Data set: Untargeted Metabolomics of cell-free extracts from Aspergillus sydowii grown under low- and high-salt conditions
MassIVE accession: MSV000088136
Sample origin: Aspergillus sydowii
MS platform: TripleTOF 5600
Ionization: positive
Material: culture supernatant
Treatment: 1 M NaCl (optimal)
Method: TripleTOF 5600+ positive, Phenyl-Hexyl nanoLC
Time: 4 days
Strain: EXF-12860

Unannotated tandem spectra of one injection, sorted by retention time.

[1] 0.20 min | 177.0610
mz:89.058 ab:100
mz:130.997 ab:40
mz:84.958 ab:32
mz:61.029 ab:24
mz:177.058 ab:9
mz:149.012 ab:2

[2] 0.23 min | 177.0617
mz:89.060 ab:100
mz:131.001 ab:35
mz:84.960 ab:28
mz:61.030 ab:24
mz:177.063 ab:17
mz:149.017 ab:2

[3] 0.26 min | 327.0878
mz:239.026 ab:100
mz:239.155 ab:23
mz:269.036 ab:10
mz:257.037 ab:10
mz:234.898 ab:9
mz:281.040 ab:3
mz:268.857 ab:3
mz:193.022 ab:3
mz:84.958 ab:3
mz:290.790 ab:2

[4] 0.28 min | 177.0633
mz:89.058 ab:100
mz:130.998 ab:35
mz:84.958 ab:30
mz:61.029 ab:27
mz:149.015 ab:2

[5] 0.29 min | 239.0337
mz:102.128 ab:100
mz:239.034 ab:12

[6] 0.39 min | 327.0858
mz:239.026 ab:100
mz:239.154 ab:17
mz:234.899 ab:10
mz:257.037 ab:9
mz:269.035 ab:9
mz:84.957 ab:3
mz:281.037 ab:2
mz:193.023 ab:2

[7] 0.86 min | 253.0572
mz:155.081 ab:100
mz:194.973 ab:11
mz:136.931 ab:11
mz:137.063 ab:7
mz:234.908 ab:6
mz:136.061 ab:5
mz:197.116 ab:4
mz:98.975 ab:3
mz:194.890 ab:3
mz:216.873 ab:2

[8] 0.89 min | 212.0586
mz:212.058 ab:100
mz:195.076 ab:32
mz:153.067 ab:2
mz:194.078 ab:2
mz:194.010 ab:2
mz:166.087 ab:2
mz:152.906 ab:1
mz:154.043 ab:1
mz:136.934 ab:1
mz:170.999 ab:1
mz:124.027 ab:1
mz:180.909 ab:1
mz:145.035 ab:1
mz:171.049 ab:1
mz:164.906 ab:1
mz:194.047 ab:1
mz:166.049 ab:1
mz:100.077 ab:1

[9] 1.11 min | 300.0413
mz:255.006 ab:100
mz:284.050 ab:91
mz:254.032 ab:41
mz:300.042 ab:37
mz:211.917 ab:31
mz:227.011 ab:20
mz:253.998 ab:14
mz:259.003 ab:14
mz:254.058 ab:11
mz:211.016 ab:11
mz:282.049 ab:11
mz:241.994 ab:10
mz:125.069 ab:8
mz:240.994 ab:7
mz:153.064 ab:7
mz:211.989 ab:6
mz:155.082 ab:6
mz:256.025 ab:6

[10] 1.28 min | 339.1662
mz:185.091 ab:100
mz:155.080 ab:36
mz:202.178 ab:24
mz:234.909 ab:16
mz:240.978 ab:9
mz:293.029 ab:8
mz:293.008 ab:6
mz:221.090 ab:5
mz:318.902 ab:5
mz:185.041 ab:4
mz:136.932 ab:4
mz:253.142 ab:4
mz:142.945 ab:4
mz:321.062 ab:3
mz:339.162 ab:3
mz:240.925 ab:3
mz:293.100 ab:3
mz:321.022 ab:2

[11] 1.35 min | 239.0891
mz:102.128 ab:100
mz:239.089 ab:17
mz:193.045 ab:8
mz:185.902 ab:4
mz:221.083 ab:3
mz:197.074 ab:3
mz:84.960 ab:2

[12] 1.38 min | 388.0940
mz:355.071 ab:100
mz:371.101 ab:27
mz:266.998 ab:27
mz:300.041 ab:23
mz:255.006 ab:16
mz:254.032 ab:11
mz:227.011 ab:5
mz:253.997 ab:5
mz:256.009 ab:4
mz:233.986 ab:3
mz:298.073 ab:3
mz:281.051 ab:3
mz:266.038 ab:2
mz:73.048 ab:2
mz:299.994 ab:2
mz:298.026 ab:2
mz:241.996 ab:2
mz:285.020 ab:2

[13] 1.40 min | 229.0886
mz:136.930 ab:100
mz:183.050 ab:96
mz:229.087 ab:91
mz:182.970 ab:61
mz:187.986 ab:28
mz:181.035 ab:26
mz:201.060 ab:23
mz:141.089 ab:12
mz:211.067 ab:11
mz:153.003 ab:11
mz:141.015 ab:10
mz:200.984 ab:10
mz:159.955 ab:9
mz:211.049 ab:8
mz:155.075 ab:7
mz:154.943 ab:7
mz:212.060 ab:7
mz:129.054 ab:7

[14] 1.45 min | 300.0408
mz:255.007 ab:100
mz:284.050 ab:56
mz:254.034 ab:40
mz:300.039 ab:35
mz:227.011 ab:20
mz:254.002 ab:16
mz:242.001 ab:10
mz:211.014 ab:9
mz:211.915 ab:8
mz:282.050 ab:7
mz:125.071 ab:6
mz:273.020 ab:5
mz:259.002 ab:5
mz:256.054 ab:5
mz:211.986 ab:5
mz:153.064 ab:4
mz:268.024 ab:4
mz:272.011 ab:3

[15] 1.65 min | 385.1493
mz:281.051 ab:100
mz:239.033 ab:45
mz:147.065 ab:15
mz:207.033 ab:15
mz:297.079 ab:14
mz:295.102 ab:12
mz:221.081 ab:12
mz:297.019 ab:10
mz:293.017 ab:6
mz:286.921 ab:6
mz:327.080 ab:6
mz:339.078 ab:6
mz:287.009 ab:5
mz:299.061 ab:5
mz:249.871 ab:4
mz:338.946 ab:4
mz:297.042 ab:4
mz:255.007 ab:4

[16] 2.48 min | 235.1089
mz:217.195 ab:100
mz:189.987 ab:52
mz:188.985 ab:51
mz:177.063 ab:50
mz:143.001 ab:40
mz:160.954 ab:22
mz:179.106 ab:19
mz:175.149 ab:16
mz:159.975 ab:15
mz:146.995 ab:15
mz:189.013 ab:11
mz:123.044 ab:11
mz:191.179 ab:10
mz:177.165 ab:10
mz:158.974 ab:8
mz:161.956 ab:7
mz:189.040 ab:7
mz:142.945 ab:7

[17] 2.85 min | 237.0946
mz:190.982 ab:100
mz:149.040 ab:76
mz:195.093 ab:63
mz:173.011 ab:61
mz:57.073 ab:58
mz:144.979 ab:53
mz:125.058 ab:53
mz:123.002 ab:48
mz:121.008 ab:46
mz:221.085 ab:44
mz:191.050 ab:39
mz:179.067 ab:38
mz:195.925 ab:38
mz:145.018 ab:35
mz:177.072 ab:34
mz:163.034 ab:29
mz:151.033 ab:29
mz:219.052 ab:26

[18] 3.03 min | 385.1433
mz:281.051 ab:100
mz:239.035 ab:48
mz:221.084 ab:16
mz:207.032 ab:16
mz:367.137 ab:14
mz:147.066 ab:12
mz:295.100 ab:11
mz:297.079 ab:10
mz:385.148 ab:10
mz:297.028 ab:7
mz:299.066 ab:7
mz:225.037 ab:6
mz:268.996 ab:6
mz:250.875 ab:6
mz:297.015 ab:5
mz:293.019 ab:5
mz:369.112 ab:5
mz:339.110 ab:4

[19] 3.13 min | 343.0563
mz:255.005 ab:100
mz:297.021 ab:42
mz:281.051 ab:40
mz:211.017 ab:38
mz:239.032 ab:30
mz:155.080 ab:8
mz:252.991 ab:7
mz:315.035 ab:5
mz:209.001 ab:4
mz:101.024 ab:4
mz:325.072 ab:4
mz:306.979 ab:4
mz:251.009 ab:4
mz:227.011 ab:4
mz:257.044 ab:4
mz:285.152 ab:4
mz:241.008 ab:3
mz:297.083 ab:3

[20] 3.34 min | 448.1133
mz:344.016 ab:100
mz:432.088 ab:36
mz:343.016 ab:35
mz:342.021 ab:27
mz:383.949 ab:17
mz:305.964 ab:17
mz:401.952 ab:16
mz:303.988 ab:11
mz:305.985 ab:10
mz:327.982 ab:7
mz:147.063 ab:6
mz:341.012 ab:6
mz:209.026 ab:6
mz:154.075 ab:6
mz:403.951 ab:6
mz:149.066 ab:5
mz:448.116 ab:5
mz:430.081 ab:4

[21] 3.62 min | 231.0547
mz:173.012 ab:100
mz:143.000 ab:27
mz:84.961 ab:20
mz:143.144 ab:12
mz:189.987 ab:11
mz:171.099 ab:10
mz:231.057 ab:9
mz:129.056 ab:9
mz:185.046 ab:9
mz:184.997 ab:8
mz:191.022 ab:8
mz:185.061 ab:7
mz:86.098 ab:6
mz:143.104 ab:6
mz:188.983 ab:5
mz:143.960 ab:5
mz:214.091 ab:5
mz:156.952 ab:4

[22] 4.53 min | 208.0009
mz:161.961 ab:100
mz:131.948 ab:39
mz:133.928 ab:21
mz:166.964 ab:20
mz:190.172 ab:20
mz:89.939 ab:19
mz:190.083 ab:18
mz:144.070 ab:14
mz:133.962 ab:13
mz:160.966 ab:13
mz:143.974 ab:12
mz:179.970 ab:12
mz:162.066 ab:11
mz:193.162 ab:11
mz:208.001 ab:11
mz:86.063 ab:9
mz:115.953 ab:9
mz:190.050 ab:9

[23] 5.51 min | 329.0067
mz:271.262 ab:100
mz:98.984 ab:39
mz:174.996 ab:37
mz:176.988 ab:30
mz:252.996 ab:29
mz:239.034 ab:27
mz:229.216 ab:20
mz:240.951 ab:20
mz:250.993 ab:16
mz:283.047 ab:16
mz:283.063 ab:16
mz:224.983 ab:15
mz:199.174 ab:12
mz:292.857 ab:12
mz:283.102 ab:12
mz:282.966 ab:10
mz:241.072 ab:10
mz:311.044 ab:10

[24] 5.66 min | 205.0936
mz:188.070 ab:100
mz:149.022 ab:67
mz:158.973 ab:55
mz:159.976 ab:30
mz:159.033 ab:21
mz:160.096 ab:15
mz:146.060 ab:14
mz:159.137 ab:14
mz:149.133 ab:13
mz:159.002 ab:10
mz:131.001 ab:9
mz:186.991 ab:9
mz:114.982 ab:9
mz:121.100 ab:8
mz:146.995 ab:8
mz:128.953 ab:6
mz:141.958 ab:6
mz:117.089 ab:5

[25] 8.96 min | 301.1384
mz:301.140 ab:100
mz:255.068 ab:69
mz:273.069 ab:13
mz:285.041 ab:9
mz:255.126 ab:8
mz:260.039 ab:7
mz:227.065 ab:7
mz:283.047 ab:7
mz:213.117 ab:6
mz:209.056 ab:5
mz:136.928 ab:5
mz:209.006 ab:5
mz:254.932 ab:5
mz:254.958 ab:4
mz:213.219 ab:4
mz:213.021 ab:3
mz:285.062 ab:3
mz:255.002 ab:3

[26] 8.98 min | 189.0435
mz:143.001 ab:100
mz:84.960 ab:36
mz:160.950 ab:17
mz:142.945 ab:10
mz:118.941 ab:9
mz:129.967 ab:5
mz:147.952 ab:5
mz:171.073 ab:5
mz:89.061 ab:5
mz:146.977 ab:4
mz:147.065 ab:4
mz:143.121 ab:4
mz:147.116 ab:4
mz:158.980 ab:4
mz:189.041 ab:4
mz:144.993 ab:3
mz:147.981 ab:3
mz:137.052 ab:2

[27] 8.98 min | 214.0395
mz:173.010 ab:100
mz:140.998 ab:24
mz:84.961 ab:23
mz:158.026 ab:23
mz:168.058 ab:7
mz:191.027 ab:6
mz:196.110 ab:5
mz:154.967 ab:4
mz:169.056 ab:4
mz:125.987 ab:3
mz:77.040 ab:3
mz:195.928 ab:3
mz:196.095 ab:3
mz:172.981 ab:3
mz:173.065 ab:3
mz:154.083 ab:3
mz:136.929 ab:3
mz:172.986 ab:2

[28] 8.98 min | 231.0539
mz:173.012 ab:100
mz:84.959 ab:33
mz:142.999 ab:29
mz:189.986 ab:22
mz:143.105 ab:19
mz:171.101 ab:16
mz:185.050 ab:13
mz:128.949 ab:12
mz:143.959 ab:11
mz:213.043 ab:10
mz:191.028 ab:9
mz:183.035 ab:7
mz:140.991 ab:6
mz:202.959 ab:6
mz:160.942 ab:5
mz:144.989 ab:5
mz:115.970 ab:4
mz:185.068 ab:4

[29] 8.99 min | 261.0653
mz:173.011 ab:100
mz:197.091 ab:49
mz:84.959 ab:16
mz:157.034 ab:13
mz:191.019 ab:12
mz:171.108 ab:5
mz:219.905 ab:5
mz:201.883 ab:4
mz:261.066 ab:3
mz:173.127 ab:3

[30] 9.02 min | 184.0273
mz:143.001 ab:100
mz:84.961 ab:38
mz:142.962 ab:8
mz:165.905 ab:8
mz:141.959 ab:6
mz:125.980 ab:6
mz:127.024 ab:5
mz:136.932 ab:5
mz:156.047 ab:5
mz:143.032 ab:4
mz:98.979 ab:4
mz:105.034 ab:3
mz:139.975 ab:3
mz:161.009 ab:3
mz:138.959 ab:3
mz:137.962 ab:3
mz:125.990 ab:2
mz:156.076 ab:2

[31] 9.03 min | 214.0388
mz:173.011 ab:100
mz:84.959 ab:20
mz:158.025 ab:12
mz:141.002 ab:6
mz:191.024 ab:6
mz:205.032 ab:5
mz:168.048 ab:3
mz:127.024 ab:2
mz:98.980 ab:2

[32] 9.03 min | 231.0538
mz:173.011 ab:100
mz:84.960 ab:17
mz:143.001 ab:13
mz:191.024 ab:11
mz:189.986 ab:6
mz:188.987 ab:4
mz:98.973 ab:3
mz:184.998 ab:3
mz:142.939 ab:2
mz:84.970 ab:2

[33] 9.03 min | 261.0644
mz:173.012 ab:100
mz:84.959 ab:13
mz:197.091 ab:12
mz:203.060 ab:6
mz:191.025 ab:5
mz:98.974 ab:4
mz:173.122 ab:4
mz:157.030 ab:4
mz:144.983 ab:4
mz:198.971 ab:3
mz:243.062 ab:2
mz:128.996 ab:2

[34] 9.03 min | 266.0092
mz:224.977 ab:100
mz:177.990 ab:90
mz:136.937 ab:52
mz:243.000 ab:49
mz:174.020 ab:44
mz:136.926 ab:35
mz:201.887 ab:25
mz:171.114 ab:14
mz:84.959 ab:13
mz:131.984 ab:12
mz:219.888 ab:5

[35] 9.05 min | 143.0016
mz:84.960 ab:100
mz:143.002 ab:65
mz:98.976 ab:32
mz:126.053 ab:18
mz:97.103 ab:8
mz:83.088 ab:8
mz:125.096 ab:8
mz:69.072 ab:7
mz:125.134 ab:6
mz:75.026 ab:4
mz:55.058 ab:4
mz:131.056 ab:4
mz:85.030 ab:3
mz:122.052 ab:3
mz:71.052 ab:3
mz:125.026 ab:2
mz:132.966 ab:2
mz:128.058 ab:2

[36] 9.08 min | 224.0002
mz:208.035 ab:100
mz:136.930 ab:56
mz:183.049 ab:33
mz:177.958 ab:32
mz:182.963 ab:15
mz:181.035 ab:10
mz:178.085 ab:7
mz:158.972 ab:6
mz:178.055 ab:6
mz:201.057 ab:6
mz:210.015 ab:5
mz:131.001 ab:5
mz:207.037 ab:5
mz:182.080 ab:4
mz:149.023 ab:4
mz:136.074 ab:4
mz:206.155 ab:3
mz:153.000 ab:3

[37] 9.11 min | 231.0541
mz:173.011 ab:100
mz:84.960 ab:34
mz:143.004 ab:28
mz:191.016 ab:12
mz:213.090 ab:9
mz:143.952 ab:7
mz:143.137 ab:6
mz:188.988 ab:6
mz:185.047 ab:5
mz:184.891 ab:5
mz:143.161 ab:5
mz:185.016 ab:4
mz:129.053 ab:4
mz:173.047 ab:3
mz:160.953 ab:3
mz:140.989 ab:3
mz:98.979 ab:2
mz:189.983 ab:2

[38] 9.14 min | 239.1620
mz:239.163 ab:100
mz:185.898 ab:24
mz:193.047 ab:23
mz:197.074 ab:16
mz:193.932 ab:15
mz:197.932 ab:13
mz:165.015 ab:9
mz:155.079 ab:8
mz:194.942 ab:8
mz:146.995 ab:8
mz:151.029 ab:8
mz:221.083 ab:7
mz:169.904 ab:6
mz:122.999 ab:4
mz:181.051 ab:4
mz:179.037 ab:3
mz:221.097 ab:3
mz:197.945 ab:3

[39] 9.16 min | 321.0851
mz:275.081 ab:100
mz:321.087 ab:87
mz:201.008 ab:14
mz:303.129 ab:8
mz:232.995 ab:4
mz:261.115 ab:4
mz:229.000 ab:4
mz:173.012 ab:4
mz:293.089 ab:3
mz:274.997 ab:3
mz:226.896 ab:3
mz:187.028 ab:3
mz:233.087 ab:3
mz:281.114 ab:3
mz:263.062 ab:2

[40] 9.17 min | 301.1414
mz:255.066 ab:100
mz:301.143 ab:58
mz:209.056 ab:12
mz:273.072 ab:9
mz:209.068 ab:9
mz:212.981 ab:9
mz:285.048 ab:8
mz:283.055 ab:8
mz:254.957 ab:6
mz:273.087 ab:5
mz:255.021 ab:5
mz:209.009 ab:4
mz:224.980 ab:3
mz:185.976 ab:3
mz:84.962 ab:3
mz:127.006 ab:3
mz:285.067 ab:2
mz:283.112 ab:2

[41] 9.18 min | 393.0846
mz:393.090 ab:100
mz:309.182 ab:31
mz:275.086 ab:15
mz:305.104 ab:10
mz:247.035 ab:9
mz:374.878 ab:9
mz:357.199 ab:6
mz:335.106 ab:5
mz:223.025 ab:4

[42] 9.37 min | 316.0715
mz:271.039 ab:100
mz:213.968 ab:65
mz:270.062 ab:53
mz:275.028 ab:42
mz:270.035 ab:31
mz:243.045 ab:30
mz:198.978 ab:26
mz:224.066 ab:21
mz:210.004 ab:19
mz:208.025 ab:19
mz:198.039 ab:16
mz:212.955 ab:13
mz:186.981 ab:11
mz:227.040 ab:11
mz:227.063 ab:11
mz:270.094 ab:11
mz:226.973 ab:10
mz:258.245 ab:10

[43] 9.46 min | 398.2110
mz:334.181 ab:100
mz:249.143 ab:40
mz:334.681 ab:22
mz:398.208 ab:19
mz:270.143 ab:19
mz:171.074 ab:14
mz:329.194 ab:13
mz:339.046 ab:7
mz:116.073 ab:5
mz:86.061 ab:5
mz:173.095 ab:5
mz:362.087 ab:5
mz:136.070 ab:4
mz:213.967 ab:4
mz:169.093 ab:3
mz:322.013 ab:2
mz:322.096 ab:2
mz:70.069 ab:2

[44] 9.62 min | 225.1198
mz:225.116 ab:100
mz:209.030 ab:83
mz:123.003 ab:27
mz:197.128 ab:23
mz:207.114 ab:22
mz:183.098 ab:16
mz:151.031 ab:14
mz:197.076 ab:12
mz:179.064 ab:12
mz:155.068 ab:9
mz:151.043 ab:8
mz:179.041 ab:8
mz:207.098 ab:8
mz:151.121 ab:7
mz:207.070 ab:6
mz:211.009 ab:6
mz:207.038 ab:6
mz:182.040 ab:6

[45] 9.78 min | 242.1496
mz:225.124 ab:100
mz:197.127 ab:57
mz:242.151 ab:31
mz:165.901 ab:28
mz:224.212 ab:5
mz:178.906 ab:5
mz:195.944 ab:5
mz:182.035 ab:4
mz:196.045 ab:4
mz:224.067 ab:4
mz:208.035 ab:4
mz:86.098 ab:4
mz:223.978 ab:4
mz:129.067 ab:3
mz:194.943 ab:3
mz:184.049 ab:3
mz:196.026 ab:2
mz:195.927 ab:2

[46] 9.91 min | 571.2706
mz:286.140 ab:100
mz:571.276 ab:45
mz:456.212 ab:12
mz:173.093 ab:9
mz:415.185 ab:7
mz:171.079 ab:6
mz:523.606 ab:4
mz:397.174 ab:4
mz:270.133 ab:2

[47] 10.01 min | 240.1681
mz:240.166 ab:100
mz:195.113 ab:31
mz:193.924 ab:22
mz:222.074 ab:16
mz:194.051 ab:16
mz:223.113 ab:15
mz:222.091 ab:15
mz:205.115 ab:13
mz:194.126 ab:12
mz:222.121 ab:11
mz:180.066 ab:11
mz:165.020 ab:10
mz:193.965 ab:7
mz:182.051 ab:7
mz:123.010 ab:5
mz:204.068 ab:5
mz:141.065 ab:5
mz:180.047 ab:5

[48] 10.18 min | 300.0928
mz:136.061 ab:100
mz:239.151 ab:66
mz:284.049 ab:65
mz:195.970 ab:8
mz:282.058 ab:7
mz:268.019 ab:7
mz:253.983 ab:7
mz:89.062 ab:7
mz:157.998 ab:6
mz:165.043 ab:6
mz:195.917 ab:5
mz:282.010 ab:5
mz:282.089 ab:5
mz:258.250 ab:4
mz:209.963 ab:4
mz:138.069 ab:4
mz:282.156 ab:4
mz:177.109 ab:4

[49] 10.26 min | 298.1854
mz:136.062 ab:100
mz:282.053 ab:30
mz:253.129 ab:4
mz:298.188 ab:4
mz:163.040 ab:3
mz:145.032 ab:3

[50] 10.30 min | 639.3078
mz:511.252 ab:100
mz:639.311 ab:19
mz:396.185 ab:14
mz:524.250 ab:13
mz:341.184 ab:13
mz:339.168 ab:9
mz:467.224 ab:6
mz:311.170 ab:4
mz:496.252 ab:3
mz:506.241 ab:3
mz:368.196 ab:2
mz:493.242 ab:2

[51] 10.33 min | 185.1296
mz:143.958 ab:100
mz:185.128 ab:86
mz:114.955 ab:20
mz:139.964 ab:19
mz:99.969 ab:17
mz:167.139 ab:14
mz:139.987 ab:14
mz:149.132 ab:13
mz:115.964 ab:10
mz:140.997 ab:9
mz:161.970 ab:9
mz:98.960 ab:8
mz:127.025 ab:8
mz:126.950 ab:7
mz:157.129 ab:7
mz:139.113 ab:6
mz:167.100 ab:5
mz:57.072 ab:5

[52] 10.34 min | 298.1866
mz:282.051 ab:100
mz:136.061 ab:28
mz:253.125 ab:16
mz:207.122 ab:5
mz:265.026 ab:4
mz:183.112 ab:4
mz:199.105 ab:3
mz:266.014 ab:3
mz:281.051 ab:3

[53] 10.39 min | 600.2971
mz:412.219 ab:100
mz:384.224 ab:76
mz:472.243 ab:54
mz:189.087 ab:50
mz:284.165 ab:27
mz:299.140 ab:22
mz:171.074 ab:19
mz:341.175 ab:18
mz:188.103 ab:15
mz:430.196 ab:14
mz:256.166 ab:11
mz:313.189 ab:9
mz:472.215 ab:8
mz:412.255 ab:8
mz:310.175 ab:7
mz:327.205 ab:5
mz:242.117 ab:5
mz:143.079 ab:5

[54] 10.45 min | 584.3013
mz:286.140 ab:100
mz:414.166 ab:57
mz:584.300 ab:55
mz:343.161 ab:27
mz:368.229 ab:12
mz:189.086 ab:12
mz:283.143 ab:11
mz:396.231 ab:11
mz:155.085 ab:5
mz:414.218 ab:5
mz:226.117 ab:5
mz:143.119 ab:5
mz:189.102 ab:4
mz:299.171 ab:4
mz:172.108 ab:4
mz:242.156 ab:4
mz:255.140 ab:3
mz:240.178 ab:3

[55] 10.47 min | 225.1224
mz:225.120 ab:100
mz:209.030 ab:54
mz:197.130 ab:30
mz:123.003 ab:21
mz:151.035 ab:21
mz:179.066 ab:17
mz:183.098 ab:9
mz:184.051 ab:8
mz:179.027 ab:7
mz:207.030 ab:6
mz:169.131 ab:5
mz:86.097 ab:5
mz:197.087 ab:5
mz:207.075 ab:4
mz:136.931 ab:4
mz:207.116 ab:4
mz:211.012 ab:4
mz:182.037 ab:3

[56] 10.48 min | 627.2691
mz:501.224 ab:100
mz:173.093 ab:90
mz:244.130 ab:76
mz:286.137 ab:68
mz:501.267 ab:53
mz:454.189 ab:48
mz:627.268 ab:42
mz:311.143 ab:37
mz:116.075 ab:30
mz:454.203 ab:30
mz:440.196 ab:29
mz:189.085 ab:29
mz:410.158 ab:28
mz:536.209 ab:26
mz:511.230 ab:25
mz:127.082 ab:25
mz:387.170 ab:25
mz:143.082 ab:23

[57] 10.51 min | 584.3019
mz:286.141 ab:100
mz:414.167 ab:94
mz:584.305 ab:42
mz:343.162 ab:26
mz:414.199 ab:25
mz:189.086 ab:13
mz:368.222 ab:9
mz:242.107 ab:9
mz:301.110 ab:8
mz:396.235 ab:8
mz:283.134 ab:7
mz:343.183 ab:7
mz:396.214 ab:6
mz:226.109 ab:5
mz:412.210 ab:5
mz:127.092 ab:5
mz:566.268 ab:5
mz:469.221 ab:4

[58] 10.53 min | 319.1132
mz:273.079 ab:100
mz:173.010 ab:42
mz:301.121 ab:28
mz:231.004 ab:21
mz:302.108 ab:18
mz:297.099 ab:18
mz:207.072 ab:18
mz:259.094 ab:16
mz:259.253 ab:16
mz:231.054 ab:14
mz:255.143 ab:14
mz:185.045 ab:13
mz:157.045 ab:13
mz:301.060 ab:13
mz:255.088 ab:12
mz:284.684 ab:12
mz:273.015 ab:12
mz:188.075 ab:12

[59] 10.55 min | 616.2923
mz:373.209 ab:100
mz:527.246 ab:35
mz:616.288 ab:24
mz:284.160 ab:24
mz:171.073 ab:11
mz:499.248 ab:11
mz:414.153 ab:9
mz:414.176 ab:8
mz:256.168 ab:8
mz:425.199 ab:8
mz:444.242 ab:8
mz:302.166 ab:7
mz:499.269 ab:7
mz:509.224 ab:6
mz:396.145 ab:6
mz:481.248 ab:5
mz:143.080 ab:4
mz:312.153 ab:4

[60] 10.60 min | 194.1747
mz:152.071 ab:100
mz:134.059 ab:29
mz:135.042 ab:15
mz:152.959 ab:4
mz:100.041 ab:4
mz:176.068 ab:3
mz:150.048 ab:3
mz:148.065 ab:3
mz:152.947 ab:2

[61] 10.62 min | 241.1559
mz:241.156 ab:100
mz:183.051 ab:28
mz:181.036 ab:17
mz:199.073 ab:16
mz:153.131 ab:15
mz:223.065 ab:15
mz:223.108 ab:14
mz:207.034 ab:14
mz:197.062 ab:13
mz:181.093 ab:12
mz:205.192 ab:12
mz:223.053 ab:11
mz:195.046 ab:11
mz:213.069 ab:9
mz:223.129 ab:9
mz:195.061 ab:9
mz:153.007 ab:9
mz:157.060 ab:7

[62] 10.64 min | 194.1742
mz:152.069 ab:100
mz:134.060 ab:28
mz:135.039 ab:6
mz:176.070 ab:6
mz:177.104 ab:4
mz:159.066 ab:3
mz:149.052 ab:3
mz:100.043 ab:2

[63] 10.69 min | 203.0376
mz:127.039 ab:100
mz:157.034 ab:40
mz:203.034 ab:25
mz:167.070 ab:11
mz:129.007 ab:9
mz:185.046 ab:9
mz:115.110 ab:8
mz:184.990 ab:6
mz:175.033 ab:6
mz:129.069 ab:5
mz:157.059 ab:5
mz:128.995 ab:4
mz:161.099 ab:4
mz:147.079 ab:4
mz:161.965 ab:4
mz:185.082 ab:4
mz:144.957 ab:4
mz:86.995 ab:3

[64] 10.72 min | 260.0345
mz:260.032 ab:100
mz:242.093 ab:81
mz:213.992 ab:76
mz:242.027 ab:68
mz:219.000 ab:53
mz:216.000 ab:24
mz:219.015 ab:20
mz:173.014 ab:20
mz:212.981 ab:19
mz:173.961 ab:18
mz:214.032 ab:15
mz:242.181 ab:15
mz:237.004 ab:15
mz:157.070 ab:12
mz:142.006 ab:12
mz:190.129 ab:11
mz:214.026 ab:11
mz:130.064 ab:11

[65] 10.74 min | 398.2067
mz:129.103 ab:100
mz:187.106 ab:99
mz:70.068 ab:53
mz:357.182 ab:53
mz:357.203 ab:51
mz:157.101 ab:46
mz:268.119 ab:42
mz:285.154 ab:38
mz:342.174 ab:34
mz:394.209 ab:33
mz:333.150 ab:27
mz:325.137 ab:27
mz:283.147 ab:26
mz:358.175 ab:26
mz:101.074 ab:25
mz:342.190 ab:24
mz:244.131 ab:23
mz:357.162 ab:23

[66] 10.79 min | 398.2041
mz:325.151 ab:100
mz:268.122 ab:85
mz:157.094 ab:73
mz:187.106 ab:72
mz:357.178 ab:70
mz:129.102 ab:65
mz:379.181 ab:49
mz:398.200 ab:49
mz:342.170 ab:37
mz:286.137 ab:37
mz:70.068 ab:29
mz:285.156 ab:28
mz:244.124 ab:27
mz:323.139 ab:24
mz:384.195 ab:20
mz:116.067 ab:18
mz:309.998 ab:18
mz:169.091 ab:17

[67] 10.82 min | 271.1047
mz:271.107 ab:100
mz:229.088 ab:33
mz:183.047 ab:29
mz:229.219 ab:28
mz:230.029 ab:11
mz:153.002 ab:9
mz:201.059 ab:9
mz:253.100 ab:8
mz:225.066 ab:6
mz:197.034 ab:5
mz:227.087 ab:5
mz:225.039 ab:4
mz:214.946 ab:4
mz:149.138 ab:3
mz:183.086 ab:3
mz:253.171 ab:3
mz:135.116 ab:3
mz:225.116 ab:3

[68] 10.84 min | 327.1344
mz:201.101 ab:100
mz:327.132 ab:31
mz:269.085 ab:9
mz:286.062 ab:8
mz:281.078 ab:5
mz:173.109 ab:4
mz:174.986 ab:3
mz:98.989 ab:3

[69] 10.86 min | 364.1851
mz:185.129 ab:100
mz:180.064 ab:69
mz:265.126 ab:8
mz:180.107 ab:7
mz:258.012 ab:6
mz:318.107 ab:6
mz:121.067 ab:6
mz:180.092 ab:6
mz:323.035 ab:6
mz:224.086 ab:5
mz:276.034 ab:5
mz:346.103 ab:4
mz:346.197 ab:4
mz:328.117 ab:4
mz:205.095 ab:4
mz:197.137 ab:4
mz:269.993 ab:4
mz:233.101 ab:4

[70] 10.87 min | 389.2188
mz:185.128 ab:100
mz:205.098 ab:54
mz:223.065 ab:21
mz:356.080 ab:19
mz:227.136 ab:16
mz:281.051 ab:16
mz:177.099 ab:14
mz:258.009 ab:12
mz:356.055 ab:11
mz:207.041 ab:10
mz:268.000 ab:8
mz:285.047 ab:6
mz:327.176 ab:6
mz:372.091 ab:5
mz:371.087 ab:5
mz:343.075 ab:5
mz:331.101 ab:5
mz:207.029 ab:5

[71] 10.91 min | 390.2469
mz:290.159 ab:100
mz:284.087 ab:61
mz:224.068 ab:53
mz:372.134 ab:39
mz:357.059 ab:35
mz:282.051 ab:34
mz:250.125 ab:27
mz:269.003 ab:25
mz:339.159 ab:25
mz:324.084 ab:24
mz:223.064 ab:20
mz:357.083 ab:19
mz:241.987 ab:16
mz:173.089 ab:13
mz:303.031 ab:12
mz:208.043 ab:10
mz:284.055 ab:6

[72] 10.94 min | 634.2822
mz:506.224 ab:100
mz:446.207 ab:92
mz:418.210 ab:60
mz:318.142 ab:55
mz:189.087 ab:35
mz:188.102 ab:24
mz:290.152 ab:19
mz:171.077 ab:17
mz:336.161 ab:14
mz:375.172 ab:9
mz:559.252 ab:8
mz:299.135 ab:8
mz:347.176 ab:7
mz:231.124 ab:6
mz:401.188 ab:5
mz:361.174 ab:4
mz:333.154 ab:4
mz:401.217 ab:4

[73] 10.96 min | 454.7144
mz:437.218 ab:100
mz:173.093 ab:56
mz:316.213 ab:44
mz:396.188 ab:29
mz:398.206 ab:28
mz:116.070 ab:22
mz:352.988 ab:21
mz:259.125 ab:20
mz:311.171 ab:17
mz:259.055 ab:17
mz:357.088 ab:16
mz:337.144 ab:15
mz:308.100 ab:15
mz:437.188 ab:14
mz:339.173 ab:14
mz:409.033 ab:14
mz:283.135 ab:14
mz:383.206 ab:14

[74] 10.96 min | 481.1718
mz:435.170 ab:100
mz:297.052 ab:39
mz:297.067 ab:19
mz:453.178 ab:14
mz:197.127 ab:12
mz:253.065 ab:11
mz:285.059 ab:8
mz:463.181 ab:5
mz:455.356 ab:4
mz:435.046 ab:4
mz:426.976 ab:4
mz:418.070 ab:4
mz:410.129 ab:4
mz:393.122 ab:4
mz:392.107 ab:4
mz:377.143 ab:4
mz:316.195 ab:4
mz:185.127 ab:3
